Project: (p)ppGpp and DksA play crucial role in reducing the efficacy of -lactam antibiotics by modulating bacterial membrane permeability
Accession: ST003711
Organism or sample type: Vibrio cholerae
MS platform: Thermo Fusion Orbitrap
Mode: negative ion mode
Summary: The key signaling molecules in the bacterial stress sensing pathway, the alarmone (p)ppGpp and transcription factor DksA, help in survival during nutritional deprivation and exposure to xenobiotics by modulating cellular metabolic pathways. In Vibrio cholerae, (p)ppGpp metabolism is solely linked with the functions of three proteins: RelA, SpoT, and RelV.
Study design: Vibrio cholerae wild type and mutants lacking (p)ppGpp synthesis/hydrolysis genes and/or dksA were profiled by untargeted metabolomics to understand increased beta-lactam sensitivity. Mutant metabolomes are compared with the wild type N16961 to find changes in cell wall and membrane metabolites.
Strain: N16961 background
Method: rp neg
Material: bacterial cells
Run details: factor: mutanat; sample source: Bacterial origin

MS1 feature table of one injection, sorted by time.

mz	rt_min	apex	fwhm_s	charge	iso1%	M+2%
319.2044	11.13	1.6e4	7	-	-	-
389.2101	11.13	9.4e3	30	-	-	-
136.8915	11.13	8.9e3	69	-	-	-
455.1422	11.13	8.8e3	9	-	-	-
439.1645	11.13	8.2e3	10	-	-	-
128.9967	11.13	7.2e3	46	-	-	-
731.4877	11.13	7.1e3	10	-	-	-
81.4214	11.13	6.8e3	9	-	-	-
410.2356	11.13	5.8e3	9	-	-	-
310.1775	11.13	5.0e3	10	-	-	-
295.1376	11.13	5.0e3	28	-	-	-
461.1591	11.16	3.6e4	10	1	23	-
788.4781	11.16	2.5e4	18	-	-	-
722.4949	11.16	2.2e4	35	-	-	-
758.4974	11.16	1.6e4	16	1	52	-
410.1621	11.16	1.4e4	12	-	-	-
383.1428	11.16	1.3e4	12	-	-	-
505.3326	11.16	9.0e3	9	-	-	-
666.0602	11.16	8.6e3	14	-	-	-
339.0074	11.16	8.0e3	16	-	-	-
796.5111	11.16	8.0e3	11	-	-	-
855.4620	11.16	7.0e3	9	-	-	-
411.0080	11.16	5.6e3	16	-	-	-
743.5429	11.16	5.2e3	14	-	-	-
237.0357	11.16	5.1e3	19	-	-	-
325.1148	11.19	2.3e4	14	-	-	-
218.9884	11.19	1.2e4	21	-	-	-
400.9855	11.19	5.4e3	18	-	-	-
757.5583	11.19	5.1e3	16	-	-	-
369.2201	11.22	2.6e4	7	-	-	-
363.0081	11.22	6.4e3	30	-	-	-
188.9980	11.25	9.0e3	96	-	-	-
382.9948	11.25	8.7e3	39	-	-	-
143.0712	11.25	7.5e3	36	-	-	-
220.9844	11.25	6.8e3	28	-	-	-
782.4957	11.28	3.8e4	18	1	32	-
692.4593	11.28	3.7e4	39	-	-	-
657.4503	11.28	9.8e3	41	-	-	-
499.0200	11.28	9.7e3	35	-	-	-
103.0035	11.28	8.1e3	78	-	-	-
227.0113	11.28	8.0e3	69	-	-	-
92.0076	11.28	6.8e3	17	-	-	-
533.0419	11.28	6.5e3	39	-	-	-
329.0037	11.28	6.3e3	41	-	-	-
705.4717	11.28	6.2e3	14	-	-	-
399.0085	11.28	5.9e3	9	-	-	-
615.0450	11.28	5.4e3	12	-	-	-
435.2106	11.31	2.1e4	9	-	-	-
676.4566	11.31	1.6e4	11	-	-	-
756.5551	11.31	1.1e4	39	-	-	-
419.0324	11.31	1.0e4	39	-	-	-
272.9806	11.31	9.6e3	106	-	-	-
238.9950	11.31	8.8e3	99	-	-	-
287.0125	11.31	8.3e3	53	-	-	-
418.9963	11.31	8.3e3	43	-	-	-
615.0085	11.31	7.0e3	35	-	-	-
317.0029	11.31	7.0e3	27	-	-	-
453.0177	11.31	6.9e3	21	-	-	-
430.9958	11.31	6.8e3	20	-	-	-
445.0115	11.31	6.4e3	33	-	-	-
550.9956	11.31	6.2e3	35	-	-	-
900.5021	11.31	5.5e3	23	-	-	-
344.9972	11.31	5.0e3	21	-	-	-
173.9261	11.34	1.7e4	30	-	-	-
307.1951	11.34	1.6e4	9	-	-	-
320.9981	11.34	1.3e4	74	-	-	-
305.2157	11.34	1.3e4	12	-	-	-
212.9956	11.34	1.2e4	101	-	-	-
279.0071	11.34	1.1e4	58	-	-	-
449.0232	11.34	9.7e3	56	-	-	-
289.0082	11.34	9.2e3	87	-	-	-
354.9834	11.34	8.9e3	44	-	-	-
389.0053	11.34	8.8e3	80	-	-	-
464.9980	11.34	8.7e3	30	-	-	-
599.0139	11.34	8.0e3	28	-	-	-
513.0185	11.34	7.4e3	37	-	-	-
627.0280	11.34	7.0e3	9	-	-	-
597.0181	11.34	6.8e3	21	-	-	-
575.0146	11.34	6.2e3	18	-	-	-
479.0142	11.34	6.0e3	34	-	-	-
421.0114	11.34	5.6e3	16	-	-	-
622.9953	11.34	4.8e3	14	-	-	-
349.2419	11.36	2.5e4	14	-	-	-
300.9920	11.36	1.2e4	73	-	-	-
336.9935	11.36	1.1e4	71	-	-	-
417.0169	11.36	1.0e4	65	-	-	-
315.0073	11.36	9.6e3	101	-	-	-
485.0042	11.36	9.3e3	56	-	-	-
369.0355	11.36	9.3e3	96	-	-	-
447.0077	11.36	8.7e3	55	-	-	-
301.0120	11.36	8.4e3	62	-	-	-
777.5961	11.36	7.9e3	46	-	-	-
290.9876	11.36	7.3e3	46	-	-	-
535.0012	11.36	7.3e3	58	-	-	-
633.0360	11.36	6.8e3	30	-	-	-
406.9958	11.36	6.7e3	34	-	-	-
312.9916	11.36	6.6e3	27	-	-	-
413.0049	11.36	6.3e3	30	-	-	-
513.0357	11.36	6.3e3	11	-	-	-
394.9947	11.36	5.6e3	23	-	-	-
339.2537	11.39	2.3e4	21	-	-	-
692.5033	11.39	1.2e4	21	-	-	-
271.0012	11.39	1.2e4	90	-	-	-
306.9986	11.39	9.8e3	101	-	-	-
208.9843	11.39	9.4e3	65	-	-	-
789.4210	11.39	9.2e3	16	-	-	-
572.9981	11.39	8.7e3	34	-	-	-
206.9887	11.39	8.5e3	97	-	-	-
567.0075	11.39	8.4e3	34	-	-	-
581.0231	11.39	8.1e3	39	-	-	-
463.0020	11.39	7.7e3	25	-	-	-
515.0146	11.39	7.6e3	62	-	-	-
595.0219	11.39	7.3e3	49	-	-	-
613.0120	11.39	6.9e3	32	-	-	-
531.0262	11.39	6.9e3	78	-	-	-
565.0114	11.39	6.8e3	32	-	-	-
579.0271	11.39	6.6e3	30	-	-	-
431.0154	11.39	6.6e3	39	-	-	-
495.0077	11.39	6.3e3	11	-	-	-
428.9981	11.39	6.3e3	16	-	-	-
145.0869	11.39	6.1e3	67	-	-	-
297.0169	11.39	6.0e3	12	-	-	-
565.0483	11.39	5.9e3	12	-	-	-
547.0020	11.39	5.8e3	12	-	-	-
466.9960	11.39	5.2e3	9	-	-	-
250.9950	11.42	1.2e4	112	-	-	-
383.0150	11.42	9.5e3	85	-	-	-
502.9948	11.42	8.8e3	37	-	-	-
397.0105	11.42	8.1e3	88	-	-	-
285.0168	11.42	7.9e3	21	-	-	-
651.0266	11.42	6.9e3	32	-	-	-
463.0218	11.42	6.4e3	23	-	-	-
144.0665	11.42	6.3e3	23	-	-	-
493.0110	11.42	6.1e3	25	-	-	-
360.9911	11.42	5.5e3	11	-	-	-
223.0200	11.45	1.9e4	69	-	-	-
129.9362	11.45	1.6e4	30	-	-	-
224.9957	11.45	9.6e3	97	-	-	-
481.0125	11.45	7.2e3	76	-	-	-
468.9927	11.45	7.1e3	55	-	-	-
331.0023	11.45	6.7e3	33	-	-	-
90.9946	11.45	6.4e3	16	-	-	-
545.0244	11.45	6.3e3	20	-	-	-
645.0185	11.45	5.5e3	20	-	-	-
420.9919	11.48	9.1e3	65	-	-	-
152.9968	11.48	8.6e3	34	-	-	-
317.0232	11.48	8.1e3	48	-	-	-
314.9883	11.48	8.0e3	62	-	-	-
356.9991	11.48	7.7e3	41	-	-	-
687.0081	11.48	6.4e3	16	-	-	-
730.5031	11.48	5.7e3	20	-	-	-
426.9824	11.48	4.8e3	30	-	-	-
551.2606	11.51	2.9e4	9	-	-	-
489.2530	11.51	1.7e4	9	-	-	-
479.2242	11.51	1.2e4	11	-	-	-
246.9812	11.51	8.0e3	53	-	-	-
436.9865	11.51	6.6e3	20	-	-	-
452.9980	11.54	9.8e3	69	-	-	-
433.0115	11.54	9.0e3	67	-	-	-
205.0294	11.54	8.5e3	21	-	-	-
325.0095	11.54	6.3e3	14	-	-	-
581.0057	11.54	6.3e3	49	-	-	-
511.0204	11.54	6.2e3	23	-	-	-
529.0115	11.54	6.0e3	23	-	-	-
527.0145	11.54	5.8e3	20	-	-	-
322.9774	11.54	5.4e3	9	-	-	-
351.0450	11.54	5.2e3	21	-	-	-
180.9893	11.57	2.2e4	78	-	-	-
788.4175	11.57	1.8e4	20	-	-	-
633.4504	11.57	1.6e4	44	-	-	-
255.0263	11.57	1.6e4	108	-	-	-
162.9987	11.57	1.4e4	76	-	-	-
262.9923	11.57	1.1e4	96	-	-	-
256.9856	11.57	1.1e4	101	-	-	-
142.9924	11.57	8.9e3	81	-	-	-
669.0171	11.57	6.9e3	32	-	-	-
307.0027	11.57	6.8e3	49	-	-	-
617.0042	11.57	5.7e3	23	-	-	-
380.9991	11.57	5.1e3	16	-	-	-
751.4885	11.60	3.7e4	27	1	43	-
746.4522	11.60	2.2e4	23	1	37	30
305.0233	11.60	1.8e4	113	-	-	-
773.4709	11.60	1.8e4	21	1	29	-
802.4734	11.60	1.3e4	32	1	51	-
268.9857	11.60	1.2e4	112	-	-	-
274.9962	11.60	9.8e3	44	-	-	-
287.0326	11.60	8.9e3	64	-	-	-
533.0050	11.60	8.1e3	43	-	-	-
253.0106	11.60	7.7e3	92	-	-	-
174.9987	11.60	7.4e3	80	-	-	-
347.0136	11.60	5.0e3	11	-	-	-
353.2157	11.63	2.7e4	39	1	27	-
253.2174	11.63	2.5e4	7	-	-	-
117.9189	11.63	2.4e4	64	-	-	-
114.9339	11.63	1.8e4	81	-	-	-
368.9995	11.63	1.5e4	73	-	-	-
155.0097	11.63	1.4e4	85	-	-	-
283.0013	11.63	1.2e4	71	-	-	-
333.0183	11.63	1.1e4	71	-	-	-
200.9981	11.63	1.1e4	117	-	-	-
